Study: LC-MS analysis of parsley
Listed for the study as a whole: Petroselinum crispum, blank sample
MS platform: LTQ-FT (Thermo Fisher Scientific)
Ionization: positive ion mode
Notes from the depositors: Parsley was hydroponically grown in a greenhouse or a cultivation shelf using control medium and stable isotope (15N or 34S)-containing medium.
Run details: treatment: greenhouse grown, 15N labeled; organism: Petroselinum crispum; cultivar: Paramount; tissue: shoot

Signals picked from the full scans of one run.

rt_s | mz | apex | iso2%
5246 | 271.093 | 4.8e4 | -
5246 | 526.232 | 3.1e4 | -
5246 | 581.623 | 3.1e4 | -
5246 | 613.933 | 2.3e4 | -
5248 | 568.145 | 2.9e4 | -
5251 | 581.595 | 3.1e4 | -
5251 | 650.021 | 2.7e4 | -
5251 | 526.206 | 2.7e4 | -
5253 | 526.224 | 3.2e4 | -
5253 | 613.923 | 2.6e4 | -
5253 | 480.468 | 2.2e4 | -
5257 | 284.201 | 4.0e4 | -
5268 | 578.321 | 9.3e4 | 8
5268 | 523.352 | 5.8e4 | -
5272 | 547.316 | 2.3e4 | -
5285 | 183.086 | 3.1e4 | -
5291 | 327.271 | 2.4e4 | -
5304 | 357.242 | 7.2e4 | -
5306 | 436.233 | 3.0e4 | -
5324 | 327.271 | 2.4e4 | -
5346 | 490.268 | 1.1e5 | 10
5357 | 658.416 | 4.1e4 | -
5363 | 548.310 | 3.0e4 | 8
5385 | 183.086 | 2.8e4 | -
5388 | 523.352 | 9.0e4 | -
5388 | 758.469 | 2.3e4 | -
5394 | 446.242 | 5.9e4 | 10
5410 | 504.284 | 3.0e4 | 11
5414 | 183.086 | 3.0e4 | -
5414 | 327.271 | 2.5e4 | -
5438 | 183.086 | 2.7e4 | -
5451 | 235.169 | 5.0e4 | -
5451 | 357.204 | 3.3e4 | -
5453 | 373.177 | 4.8e4 | 11
5462 | 327.271 | 2.3e4 | -
5469 | 726.442 | 6.5e4 | 8
5473 | 183.086 | 2.7e4 | -
5487 | 327.271 | 2.3e4 | -
5499 | 618.428 | 4.7e4 | 10
5501 | 601.426 | 2.7e4 | 10
